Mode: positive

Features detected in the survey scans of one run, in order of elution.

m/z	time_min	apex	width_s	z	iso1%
399.919	2.50	2.7e3	2	-	-
527.563	2.50	2.1e3	2	-	-
352.219	2.51	4.6e3	3	-	-
545.464	2.51	2.9e3	2	-	-
216.950	2.51	2.3e3	39	-	-
545.670	2.51	3.8e3	3	-	-
681.833	2.51	3.0e3	2	2	61
597.642	2.51	2.2e3	3	-	-
318.879	2.52	1.1e4	2	-	-
194.154	2.52	9.6e3	92	-	-
280.098	2.52	8.0e3	2	-	-
229.144	2.52	3.4e3	2	-	-
293.191	2.52	3.9e3	2	-	-
391.722	2.52	3.5e3	2	2	42
500.597	2.52	2.5e3	2	-	-
364.186	2.52	2.3e3	2	-	-
552.608	2.53	4.6e3	2	3	89
395.239	2.53	4.2e3	2	-	-
597.307	2.53	2.8e3	3	-	-
504.584	2.53	2.4e3	2	-	-
784.342	2.53	1.3e4	2	2	83
535.882	2.53	1.3e4	3	3	66
517.908	2.53	1.1e4	3	3	88
776.357	2.53	7.3e3	2	2	89
530.555	2.53	6.0e3	2	3	74
402.162	2.53	5.8e3	2	2	46
488.281	2.53	4.9e3	3	1	33
402.414	2.53	4.4e3	2	-	-
548.531	2.53	4.4e3	2	3	94
388.682	2.53	4.3e3	3	-	-
795.331	2.53	4.2e3	2	2	86
617.325	2.53	4.0e3	2	-	-
383.191	2.53	3.6e3	2	-	-
417.241	2.53	3.4e3	3	-	-
543.204	2.53	3.1e3	2	3	93
528.555	2.53	3.1e3	3	3	60
521.731	2.53	2.9e3	2	2	54
541.206	2.53	2.8e3	2	-	-
147.035	2.53	2.3e3	10	-	-
622.294	2.53	2.2e3	2	-	-
195.087	2.54	1.1e4	2	-	-
437.753	2.54	5.6e3	3	2	51
146.058	2.54	5.5e3	1	-	-
803.816	2.54	4.2e3	2	-	-
388.931	2.54	4.0e3	2	2	35
393.429	2.54	3.5e3	2	-	-
761.309	2.54	2.8e3	1	-	-
400.130	2.54	2.8e3	2	-	-
450.264	2.54	2.3e3	4	-	-
745.388	2.54	2.2e3	3	-	-
192.067	2.54	2.1e3	2	-	-
409.521	2.54	6.2e3	2	3	69
560.255	2.54	5.9e3	3	3	85
263.138	2.54	5.2e3	3	-	-
613.778	2.54	4.5e3	2	-	-
521.267	2.54	3.9e3	2	-	-
839.873	2.54	3.0e3	2	2	83
456.724	2.54	3.0e3	2	2	66
832.397	2.54	2.4e3	2	2	62
304.819	2.54	2.2e3	2	3	70
416.228	2.54	2.2e3	3	3	60
130.158	2.55	8.6e3	3	-	-
820.904	2.55	7.1e3	3	2	77
507.284	2.55	6.7e3	2	2	62
366.212	2.55	3.4e3	2	-	-
528.784	2.55	2.8e3	3	-	-
416.237	2.55	2.4e3	3	-	-
471.216	2.55	2.1e3	3	-	-
344.227	2.56	1.2e4	2	1	15
821.402	2.56	5.0e3	3	2	58
656.323	2.56	3.6e3	3	2	67
481.221	2.56	1.2e4	2	2	43
239.966	2.56	8.5e3	17	-	-
147.092	2.56	4.6e3	3	-	-
365.155	2.56	2.6e3	3	-	-
500.200	2.56	2.4e3	1	2	53
257.979	2.57	9.6e3	6	-	-
519.248	2.57	2.9e3	3	-	-
218.977	2.57	2.6e3	4	-	-
333.800	2.57	2.2e3	2	-	-
379.242	2.57	4.6e3	2	2	51
381.675	2.57	2.8e3	2	-	-
653.327	2.57	2.5e3	2	-	-
463.909	2.58	1.2e4	2	3	75
547.759	2.58	1.1e4	2	2	57
544.687	2.58	5.7e3	2	-	-
544.890	2.58	5.3e3	3	-	-
544.487	2.58	4.2e3	2	-	-
695.356	2.58	4.2e3	3	2	86
680.604	2.58	2.7e3	2	2	43
256.954	2.58	2.5e3	7	-	-
476.558	2.58	2.3e3	2	-	-
680.353	2.58	2.2e3	3	2	76
491.750	2.58	7.8e3	2	2	53
378.161	2.58	3.9e3	2	3	53
404.246	2.58	3.6e3	2	3	66
454.077	2.58	2.9e3	3	-	-
434.250	2.58	2.9e3	3	2	47
504.594	2.58	2.4e3	2	3	77
526.043	2.59	4.9e3	2	2	49
526.293	2.59	4.6e3	2	-	-
358.204	2.59	3.4e3	2	-	-
559.355	2.59	3.0e3	2	-	-
655.281	2.59	2.4e3	2	-	-
627.844	2.59	2.4e3	2	-	-
245.914	2.59	2.2e3	17	-	-
471.596	2.59	8.1e3	2	3	85
401.837	2.59	5.8e3	2	3	69
386.732	2.59	5.2e3	2	2	41
381.223	2.59	3.4e3	3	-	-
602.245	2.59	3.1e3	3	-	-
706.888	2.59	2.4e3	2	2	86
554.285	2.60	3.3e3	3	-	-
258.130	2.60	2.7e3	3	-	-
241.995	2.60	2.6e3	2	-	-
345.200	2.60	2.5e3	2	3	53
344.199	2.60	2.3e3	2	-	-
602.757	2.60	2.1e3	2	-	-
456.233	2.60	1.2e4	2	2	44
554.760	2.60	5.3e3	2	2	64
380.967	2.60	2.4e3	3	-	-
660.918	2.60	2.4e3	3	-	-
515.800	2.60	2.2e3	2	-	-
710.223	2.61	9.8e3	3	-	-
827.923	2.61	6.5e3	3	3	137
452.729	2.61	5.7e3	3	2	49
710.366	2.61	5.2e3	2	-	-
993.501	2.61	3.5e3	3	-	-
709.651	2.61	3.0e3	3	-	-
621.576	2.61	3.0e3	3	-	-
710.505	2.61	2.9e3	3	-	-
827.754	2.61	2.8e3	2	1	83
660.777	2.61	2.8e3	3	-	-
660.629	2.61	2.1e3	2	-	-
473.485	2.61	2.1e3	3	-	-
709.937	2.61	1.2e4	2	-	-
710.077	2.61	1.1e4	2	-	-
828.087	2.61	9.6e3	2	2	52
460.837	2.61	8.6e3	2	3	60
663.793	2.61	7.7e3	2	2	70
709.791	2.61	7.2e3	3	-	-
828.421	2.61	6.7e3	3	-	-
690.754	2.61	5.7e3	2	2	66
621.448	2.61	4.5e3	3	-	-
621.317	2.61	4.2e3	3	-	-
682.769	2.61	4.1e3	1	2	74
357.180	2.61	4.0e3	2	3	52
621.197	2.61	3.5e3	2	2	69
993.697	2.61	3.4e3	3	-	-
443.528	2.61	3.2e3	2	-	-
653.066	2.61	3.2e3	2	-	-
435.540	2.61	3.1e3	3	3	67
336.396	2.61	3.0e3	3	2	36
455.511	2.61	2.8e3	1	-	-
569.786	2.61	2.6e3	4	2	66
993.307	2.61	2.5e3	2	-	-
834.579	2.61	2.5e3	3	-	-
453.227	2.61	2.4e3	3	-	-
701.737	2.61	2.4e3	2	2	68
242.002	2.61	2.3e3	2	-	-
770.739	2.61	2.2e3	2	-	-
535.262	2.62	4.2e3	2	2	54
399.522	2.62	3.4e3	2	3	55
453.513	2.62	2.5e3	2	-	-
573.754	2.62	2.3e3	3	2	77
993.905	2.62	2.3e3	3	-	-
591.776	2.62	2.2e3	2	-	-
416.542	2.62	5.8e3	2	3	66
397.887	2.62	4.0e3	2	3	84
624.305	2.62	4.0e3	3	1	29
236.999	2.62	3.0e3	4	-	-
616.317	2.62	2.7e3	3	2	59
763.358	2.62	2.6e3	3	-	-
609.277	2.62	2.3e3	2	2	66
663.380	2.63	9.5e3	2	-	-
508.775	2.63	4.4e3	2	-	-
455.239	2.63	4.2e3	2	-	-
177.138	2.63	3.1e3	6	-	-
608.311	2.63	2.9e3	2	2	65
434.238	2.63	2.6e3	2	-	-
341.680	2.63	2.3e3	2	2	43
213.074	2.63	2.2e3	4	-	-
383.896	2.63	7.7e3	2	3	57
575.339	2.63	6.0e3	2	2	55
572.545	2.63	2.9e3	2	-	-
586.328	2.63	2.6e3	2	-	-
458.040	2.63	2.6e3	2	-	-
677.803	2.63	2.3e3	1	2	59
500.598	2.64	5.3e3	2	3	80
343.234	2.64	2.8e3	2	-	-
502.215	2.64	2.7e3	2	3	75
572.292	2.64	2.1e3	3	2	87
285.207	2.64	2.1e3	2	-	-
494.772	2.64	6.5e3	2	2	46
733.844	2.64	5.2e3	2	2	76
736.391	2.64	3.8e3	2	2	80
755.365	2.64	2.4e3	2	2	71
750.393	2.64	2.2e3	2	2	90
725.401	2.65	1.2e4	3	2	84
483.937	2.65	9.9e3	3	3	81
